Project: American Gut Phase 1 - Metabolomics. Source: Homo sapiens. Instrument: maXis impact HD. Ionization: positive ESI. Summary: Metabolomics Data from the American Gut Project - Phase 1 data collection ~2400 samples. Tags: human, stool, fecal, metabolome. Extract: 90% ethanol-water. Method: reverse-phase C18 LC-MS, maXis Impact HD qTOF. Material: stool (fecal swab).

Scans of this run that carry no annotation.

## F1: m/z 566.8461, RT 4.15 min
strong (>30%): 89.0610 124.0817 133.0859 155.0997 177.1133 199.1242 565.3239
medium (5-30%): 146.0946 175.0946 243.1499

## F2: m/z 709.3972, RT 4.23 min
strong (>30%): 709.3970
medium (5-30%): 177.1097 199.1328 230.1512 295.1233 326.1744 388.0150 585.3286 702.7759 707.0627

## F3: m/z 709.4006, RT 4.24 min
strong (>30%): 709.3960
medium (5-30%): 125.0985 133.0878 177.1104 226.0513 265.1669 347.1480 492.2070 627.4048 705.4079

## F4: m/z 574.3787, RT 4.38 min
strong (>30%): 143.1089 574.3853
medium (5-30%): 124.0819 133.0897 144.1096 479.2542 557.3539 571.2424 572.2409 572.8313

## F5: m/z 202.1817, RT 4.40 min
strong (>30%): 202.1814
medium (5-30%): 174.1868 184.1693
weak (<5%): 141.0957 156.1787 173.0687 174.1617 185.1734 185.2091 193.2282

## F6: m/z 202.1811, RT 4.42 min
strong (>30%): 174.1860 202.1822
medium (5-30%): 175.1913 184.1728 185.1753
weak (<5%): 115.9814

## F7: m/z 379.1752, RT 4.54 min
strong (>30%): 379.1759
medium (5-30%): 127.0076 135.1065 166.9752 171.0426 179.1439 182.1561 227.1962 319.1493 320.1543

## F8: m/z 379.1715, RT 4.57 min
strong (>30%): 379.1759
medium (5-30%): 77.0208 81.0675 121.1026 131.0861 199.1130 259.1317 261.1611 319.1536 331.7947

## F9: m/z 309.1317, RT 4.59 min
strong (>30%): 79.0552 81.0662 83.0833 95.0472 107.0859 120.0840 148.1120 165.0953 233.1271 238.1755

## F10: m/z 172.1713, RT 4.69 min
strong (>30%): 172.1707
medium (5-30%): 115.0707 126.9248 129.0941 148.0147 149.9426

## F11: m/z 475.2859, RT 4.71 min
strong (>30%): 475.2893
medium (5-30%): 89.0614 143.0905 177.1135 195.9010 199.1031 301.1133 350.9341 473.2813 473.7769

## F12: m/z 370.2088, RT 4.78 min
strong (>30%): 370.2049
medium (5-30%): 167.1130 187.9892 221.1086 252.1698 253.1714 293.9469 310.1921 317.1112 325.1613
